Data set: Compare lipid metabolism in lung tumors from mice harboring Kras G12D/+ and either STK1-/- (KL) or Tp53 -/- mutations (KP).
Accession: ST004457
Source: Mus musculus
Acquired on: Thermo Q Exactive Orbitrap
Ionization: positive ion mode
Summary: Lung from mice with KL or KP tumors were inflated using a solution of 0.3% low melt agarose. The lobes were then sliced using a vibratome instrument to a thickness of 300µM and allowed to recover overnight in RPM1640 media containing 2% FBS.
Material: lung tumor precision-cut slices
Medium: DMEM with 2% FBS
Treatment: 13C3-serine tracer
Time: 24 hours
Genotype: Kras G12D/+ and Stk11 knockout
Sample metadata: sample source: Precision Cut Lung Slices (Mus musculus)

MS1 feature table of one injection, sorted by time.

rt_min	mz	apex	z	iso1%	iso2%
11.97	1530.051	1.7e6	1	90	-
11.97	1438.026	1.6e6	1	74	-
11.97	764.558	1.5e6	-	-	-
11.97	924.802	1.4e6	-	-	-
11.97	575.475	1.2e6	-	-	-
11.97	1488.044	9.6e5	1	125	-
11.97	1528.129	8.1e6	1	95	-
11.97	754.574	6.2e6	-	-	-
11.97	800.580	5.3e6	1	62	-
11.97	1438.122	5.1e6	1	91	44
11.97	1487.088	3.1e6	-	-	-
11.97	1640.162	1.2e6	1	88	-
11.97	770.569	1.2e6	-	-	-
11.97	756.582	1.1e6	-	-	-
11.97	828.551	1.1e6	-	-	-
11.97	840.555	7.4e5	-	-	-
11.98	1525.098	8.7e6	-	-	-
11.98	649.499	6.2e6	-	-	-
11.98	1573.102	2.7e6	-	-	-
11.98	1462.082	2.6e6	1	86	-
11.98	730.575	1.9e6	-	-	-
11.98	794.596	1.5e6	-	-	-
11.98	1436.104	1.0e6	-	-	-
11.99	1554.146	8.5e6	1	97	39
11.99	1616.161	8.3e6	1	103	50
11.99	742.574	6.7e6	1	51	-
11.99	698.511	4.2e6	1	47	-
11.99	726.533	3.2e6	-	-	-
11.99	830.567	3.0e6	-	-	-
11.99	1535.174	1.3e6	1	51	-
11.99	1508.103	1.3e6	-	-	-
11.99	750.595	1.2e6	-	-	-
11.99	1598.115	1.2e6	-	-	-
11.99	781.620	1.0e6	-	-	-
11.99	1559.177	1.0e6	-	-	-
11.99	1465.048	9.1e5	-	-	-
11.99	1490.055	9.0e5	-	-	-
11.99	762.528	8.3e5	-	-	-
12.00	1530.145	8.6e6	1	76	44
12.00	650.512	5.2e6	1	38	19
